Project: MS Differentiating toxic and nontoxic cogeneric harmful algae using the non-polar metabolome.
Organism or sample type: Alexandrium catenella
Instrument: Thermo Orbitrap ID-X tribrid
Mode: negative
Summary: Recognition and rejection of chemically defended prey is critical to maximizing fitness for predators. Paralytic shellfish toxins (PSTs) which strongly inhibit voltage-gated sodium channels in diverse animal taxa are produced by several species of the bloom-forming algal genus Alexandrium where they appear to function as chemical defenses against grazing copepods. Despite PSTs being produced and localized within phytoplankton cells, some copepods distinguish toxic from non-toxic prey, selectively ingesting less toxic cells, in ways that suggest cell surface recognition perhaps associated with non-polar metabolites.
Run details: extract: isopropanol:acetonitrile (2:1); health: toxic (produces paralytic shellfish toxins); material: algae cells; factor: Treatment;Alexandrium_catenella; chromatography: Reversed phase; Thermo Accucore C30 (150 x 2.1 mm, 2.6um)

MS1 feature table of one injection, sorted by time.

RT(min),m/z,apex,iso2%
4.94,738.498,1.1e5,-
4.94,159.975,4.8e5,-
4.94,614.492,3.1e5,29
4.94,156.981,2.1e5,-
4.94,840.584,1.2e5,-
4.94,368.999,1.1e5,-
4.94,877.513,1.0e5,-
4.94,1107.703,9.9e4,-
4.94,1089.668,9.3e4,-
4.94,894.562,8.9e4,-
4.95,365.342,2.4e5,-
4.95,465.268,1.8e5,-
4.95,739.516,1.4e5,-
4.95,917.619,1.2e5,-
4.95,580.494,9.0e4,-
4.95,384.935,8.6e4,-
4.96,653.480,5.6e5,-
4.96,721.468,1.5e5,-
4.96,1259.747,1.3e5,-
4.96,652.484,1.2e5,-
4.96,316.948,9.4e4,-
4.96,445.012,8.6e4,-
4.97,803.545,4.2e5,25
4.97,881.561,4.2e5,21
4.97,250.995,1.1e5,-
4.97,845.546,9.7e4,-
4.97,1024.567,9.0e4,-
4.98,957.524,1.3e5,-
4.98,200.859,1.2e5,-
4.98,949.549,1.1e5,-
4.98,397.889,1.1e5,-
4.98,1285.763,1.0e5,-
4.98,927.552,9.3e4,-
4.99,637.461,1.3e5,-
5.00,523.486,4.6e5,-
5.00,787.550,2.6e5,14
5.00,1132.825,1.1e5,-
5.00,920.578,1.1e5,-
5.01,226.995,1.4e5,-
5.01,505.011,1.2e5,-
5.01,547.022,9.8e4,-
5.01,633.035,8.9e4,-
5.01,244.986,8.8e4,-
5.01,247.000,8.6e4,-
5.02,259.002,2.0e5,-
5.02,946.594,1.2e5,-
5.02,549.018,8.7e4,-
5.03,1000.537,1.8e5,-
5.03,276.992,1.4e5,-
5.03,383.014,8.3e4,-
5.04,341.004,2.0e5,-
5.04,209.004,9.6e4,-
5.04,312.992,8.5e4,-
5.05,775.550,2.3e5,-
5.05,405.071,1.2e5,-
5.05,326.988,9.6e4,-
5.06,716.524,2.1e5,31
5.06,919.538,1.3e5,-
5.06,619.019,1.0e5,-
5.06,650.536,9.9e4,-
5.07,851.550,3.3e5,21
5.07,999.534,2.6e5,-
5.07,345.104,2.2e5,-
5.07,341.145,1.5e5,-
5.07,1069.663,1.1e5,-
5.07,988.710,9.5e4,-
5.07,770.488,8.9e4,-
5.07,681.531,1.8e5,-
5.07,702.500,1.7e5,-
5.07,403.001,9.4e4,-
5.08,771.484,2.9e5,-
5.08,487.020,1.8e5,-
5.08,797.615,1.3e5,-
5.08,867.545,1.0e5,-
5.08,451.039,1.0e5,-
5.09,299.099,4.4e5,-
5.09,447.028,1.1e5,-
5.09,353.004,1.0e5,-
5.09,242.987,1.0e5,-
5.10,1005.683,2.1e5,32
5.10,465.018,1.2e5,-
5.10,565.011,9.2e4,-
5.11,580.494,1.8e5,-
5.11,662.536,1.5e5,-
5.11,320.998,9.7e4,-
5.12,877.566,1.9e5,-
5.12,994.650,8.6e4,-
5.13,1173.291,4.3e5,90
5.13,971.665,2.1e5,-
5.13,1045.681,2.1e5,-
5.13,308.998,1.8e5,-
5.13,401.005,1.0e5,-
5.13,186.999,9.4e4,-
5.13,224.996,8.5e4,-
5.14,729.512,3.1e5,19
5.14,639.484,2.2e5,-
5.14,797.499,1.7e5,-
5.14,981.524,1.7e5,33
5.14,799.482,1.2e5,-
5.14,1071.697,9.3e4,-
5.14,331.002,9.2e4,-
5.14,497.025,8.6e4,-
5.14,335.013,8.4e4,-
5.15,204.989,1.4e5,-
5.15,368.999,1.1e5,-
5.15,236.996,1.1e5,-
5.15,218.989,8.5e4,-
5.16,951.591,2.9e5,26
5.16,355.019,1.8e5,-
5.16,391.001,1.6e5,-
5.16,387.026,1.5e5,-
5.16,437.023,1.4e5,-
5.16,351.008,9.9e4,-
5.16,401.042,9.7e4,-
5.16,728.515,8.5e4,-
5.16,383.014,8.4e4,-
5.17,769.547,5.4e5,14
5.18,385.010,1.1e5,-
5.18,333.018,8.8e4,-
5.18,708.540,8.3e4,-
5.18,452.923,8.3e4,-
5.19,1012.710,2.4e5,27
5.19,467.014,1.1e5,-
5.19,993.647,9.9e4,-
5.19,248.996,9.5e4,-
5.20,795.563,2.6e5,-
5.20,695.503,2.5e5,-
5.20,1227.670,1.1e5,-
5.20,176.998,9.7e4,-
5.20,638.536,9.5e4,-
5.21,1086.648,2.9e5,26
5.21,291.008,1.9e5,-
5.21,571.497,1.1e5,-
5.21,1154.636,8.5e4,-
5.21,673.030,8.3e4,-
5.22,749.534,3.3e5,12
5.23,940.645,3.1e5,-
5.23,511.485,1.1e5,-
5.23,1008.632,9.2e4,-
5.23,942.642,9.0e4,-
5.24,665.500,4.1e5,-
5.25,1856.349,3.9e5,89
5.25,1066.655,2.4e5,32
5.25,411.384,1.4e5,-
5.25,891.600,1.1e5,-
5.25,1924.336,1.0e5,-
5.26,635.489,2.7e5,-
5.26,941.649,2.5e5,33
5.26,1253.974,2.4e5,-
5.26,890.639,1.2e5,-
5.26,667.515,8.5e4,-
5.27,1490.058,2.3e5,82
5.28,1544.022,4.9e5,102
5.28,1177.724,2.9e5,33
5.28,1115.609,2.3e5,49
5.28,969.556,1.2e5,-
5.28,587.013,1.0e5,-
5.29,764.581,4.2e5,14
5.29,1859.206,4.1e5,-
5.30,1023.520,4.5e5,-
5.30,746.487,1.8e5,-
5.30,1684.082,1.7e5,87
5.31,747.484,5.4e5,-
5.31,828.575,1.1e5,-
5.31,727.494,9.2e4,-
5.31,1028.496,8.4e4,-
5.31,1042.512,8.3e4,-
5.31,1132.826,2.2e5,-
5.31,793.474,1.2e5,-
5.32,1069.666,2.3e5,-
5.32,1050.547,1.4e5,-
5.32,1008.535,1.2e5,-
5.32,1930.047,9.5e4,89
5.33,1089.504,2.6e5,24
5.33,705.512,2.2e5,-
5.33,1836.062,1.8e5,96
5.33,1065.512,1.3e5,-
5.33,1085.530,1.2e5,-
5.33,1054.526,1.1e5,-
5.33,1012.491,1.0e5,-
5.34,664.309,1.4e5,-
5.34,200.859,1.3e5,-
5.34,1053.524,9.8e4,-
5.34,1041.509,9.0e4,-
5.34,1011.488,8.6e4,-
5.35,1070.670,1.7e5,-
5.35,773.500,1.4e5,-
5.35,1095.679,1.0e5,-
5.36,1403.848,2.7e5,48
5.36,676.513,1.1e5,-
5.36,1593.040,1.1e5,-
5.36,722.503,1.1e5,-
5.37,1893.072,2.0e5,-
5.37,951.514,1.3e5,-
5.37,843.490,1.3e5,-
5.37,843.545,1.2e5,-
5.37,248.961,9.3e4,-
5.37,997.519,8.5e4,-
5.38,775.558,4.7e5,-
5.38,905.652,4.1e5,-
5.38,1015.566,2.7e5,-
5.38,598.497,1.1e5,-
5.39,900.658,3.7e5,22
5.39,796.503,3.2e5,-
5.39,1354.005,2.9e5,-
5.39,971.665,2.7e5,-
5.39,1051.527,1.7e5,-
5.39,667.515,1.1e5,-
5.39,1625.049,9.5e4,-
5.39,1366.979,9.3e4,-
5.39,777.510,9.0e4,-
5.40,685.505,5.1e5,-
5.40,871.634,1.8e5,-
5.40,1326.013,1.5e5,-
5.40,1608.035,1.1e5,-
5.40,570.510,1.1e5,-
5.40,800.626,9.4e4,-
5.40,864.479,9.3e4,-
5.40,481.030,8.9e4,-
5.41,719.483,1.0e5,-
5.41,942.570,8.8e4,-
5.42,916.553,2.8e5,-
5.42,159.975,2.1e5,-
5.42,168.836,2.1e5,-
5.42,929.493,2.0e5,-
5.42,1869.055,1.8e5,63
5.42,678.476,1.1e5,-
5.42,996.668,8.7e4,-
5.43,915.552,4.6e5,18
5.43,895.577,3.1e5,-
5.43,1908.066,2.7e5,-
5.43,986.513,2.7e5,-
5.43,1013.514,2.6e5,-
5.43,823.514,1.7e5,-
5.43,924.518,1.7e5,-
5.43,1163.709,1.6e5,-
5.43,172.830,1.4e5,-
5.43,651.026,1.1e5,-
5.43,1753.120,1.0e5,-
5.43,746.502,1.0e5,-
5.43,174.829,9.3e4,-
5.43,218.989,9.1e4,-
5.43,1066.541,8.5e4,-
5.43,305.003,8.4e4,-
5.43,1726.099,4.5e5,68
5.43,818.564,3.3e5,-
5.43,1848.044,2.7e5,-
5.43,1013.673,1.7e5,-
5.43,941.567,1.6e5,-
5.43,923.519,1.1e5,-
5.43,1680.095,1.1e5,-
5.43,319.001,9.6e4,-
5.43,1024.531,9.2e4,-
5.44,1893.074,3.3e5,-
5.44,170.833,3.1e5,-
5.44,817.561,2.2e5,-
5.44,1838.060,1.9e5,-
5.44,968.516,1.1e5,-
5.44,1061.623,1.0e5,-
5.44,1002.554,8.5e4,-
5.45,923.508,2.8e5,-
5.45,1892.071,1.7e5,-
5.45,1014.517,1.5e5,-
5.45,1305.900,1.5e5,-
5.45,993.511,1.4e5,-
5.45,1352.029,1.1e5,-
5.45,958.564,9.9e4,-
5.45,733.030,9.3e4,-
5.45,995.664,9.3e4,-
5.45,350.988,9.2e4,-
5.45,987.659,9.2e4,-
5.45,172.832,8.8e4,-
5.46,999.534,3.6e5,-
5.46,1041.582,3.0e5,25
5.46,1059.493,2.3e5,-
5.46,981.522,2.2e5,-
5.46,173.435,2.2e5,-
5.46,1306.903,2.2e5,-
5.46,1071.697,1.9e5,-
5.46,858.596,1.8e5,-
5.46,1635.070,1.8e5,-
5.46,1580.058,1.2e5,58
5.46,925.512,1.1e5,-
5.46,865.489,1.1e5,-
5.46,961.644,9.0e4,-
5.46,365.004,8.6e4,-
5.47,1039.517,2.6e5,-
5.47,1235.895,2.5e5,-
5.47,1378.043,2.2e5,57
5.47,1289.906,1.9e5,-
5.47,467.284,1.9e5,-
5.47,1650.062,1.4e5,-
5.48,1045.682,4.8e5,29
5.48,887.626,2.0e5,-
5.48,986.549,1.9e5,-
5.48,1593.025,1.3e5,-
5.48,1877.044,1.1e5,-
5.48,1313.794,9.0e4,-
5.48,1009.699,8.3e4,-
5.49,1618.036,3.6e5,88
5.49,1273.874,2.9e5,43
5.49,1380.022,1.4e5,-
5.49,483.045,8.9e4,-
5.49,417.017,8.8e4,-
5.50,837.568,3.3e5,22
5.50,1406.037,3.2e5,53
5.50,822.519,2.1e5,-
5.50,1072.701,1.6e5,-
5.50,633.557,1.4e5,-
5.50,1432.037,1.2e5,-
5.50,338.988,9.0e4,-
5.50,1405.039,8.7e4,-
5.50,1032.688,8.4e4,-
5.51,881.575,2.7e5,-
5.51,827.539,1.8e5,-
5.51,896.581,1.2e5,-
5.51,551.037,1.1e5,-
5.51,351.008,1.0e5,-
5.51,447.007,9.1e4,-
5.51,495.443,8.9e4,-
5.51,1127.482,8.9e4,-
5.51,468.993,8.3e4,-
5.52,1019.501,2.4e5,-
5.52,294.950,1.2e5,-
5.52,254.987,8.8e4,-
5.53,299.099,4.3e5,-
5.53,316.948,1.1e5,-
5.53,1366.979,9.2e4,-
5.53,319.002,8.8e4,-
5.54,809.579,1.0e5,-
5.54,581.022,9.5e4,-
5.55,955.655,1.4e5,-
5.55,305.023,9.0e4,-
5.55,244.986,9.3e4,-
5.55,384.935,8.9e4,-
5.56,771.563,3.8e5,-
5.56,194.989,1.1e5,-
5.56,385.010,9.2e4,-
5.56,382.995,8.3e4,-
5.57,345.104,2.1e5,-
5.57,212.911,1.9e5,-
5.57,259.002,1.9e5,-
5.57,1035.532,1.4e5,-
5.57,1041.725,1.2e5,-
5.57,368.999,1.0e5,-
5.57,401.005,9.7e4,-
5.57,483.009,9.6e4,-
5.57,515.016,9.5e4,-
5.57,579.026,8.8e4,-
5.57,970.546,8.8e4,-
5.58,405.071,1.3e5,-
5.58,300.992,1.2e5,-
5.58,433.012,1.1e5,-
5.58,467.014,8.5e4,-
5.59,555.007,1.0e5,-
5.59,759.488,9.5e4,-
5.59,531.027,8.7e4,-
5.60,789.565,2.8e5,15
5.60,1153.942,2.0e5,-
5.60,696.471,1.9e5,-
5.60,645.495,1.1e5,-
5.60,268.986,8.9e4,-
5.61,628.484,4.6e5,-
5.61,787.594,3.4e5,-
5.61,691.500,3.3e5,-
5.61,797.579,1.8e5,-
5.61,593.082,1.4e5,-
5.61,351.008,9.1e4,-
5.61,677.572,9.0e4,-
5.62,953.529,5.4e5,32
5.62,519.027,1.2e5,-
5.62,435.007,8.6e4,-
5.62,209.004,8.4e4,-
5.63,1179.958,3.6e5,37
5.63,1178.961,8.5e4,-
5.64,1088.664,2.3e5,22
5.64,971.566,1.8e5,-
5.64,640.480,1.5e5,-
5.64,308.998,1.4e5,-
5.64,418.996,8.7e4,-
5.64,997.693,8.4e4,-
5.65,1006.002,5.4e5,-
5.65,805.620,2.7e5,-
5.65,1010.648,1.0e5,-
5.65,465.018,1.0e5,-
5.66,795.563,2.2e5,-
5.66,942.660,2.2e5,26
5.66,703.494,1.4e5,-
5.66,1353.830,1.1e5,-
5.66,821.579,9.2e4,-
5.66,1156.651,9.0e4,-
5.66,665.409,8.5e4,-
5.67,1121.694,4.2e5,26
5.67,1204.977,2.9e5,-
5.67,1045.680,2.8e5,-
5.67,970.563,2.1e5,-
5.67,998.550,1.7e5,-
5.67,987.561,1.4e5,-
5.67,681.531,1.4e5,-
5.67,1059.715,1.4e5,-
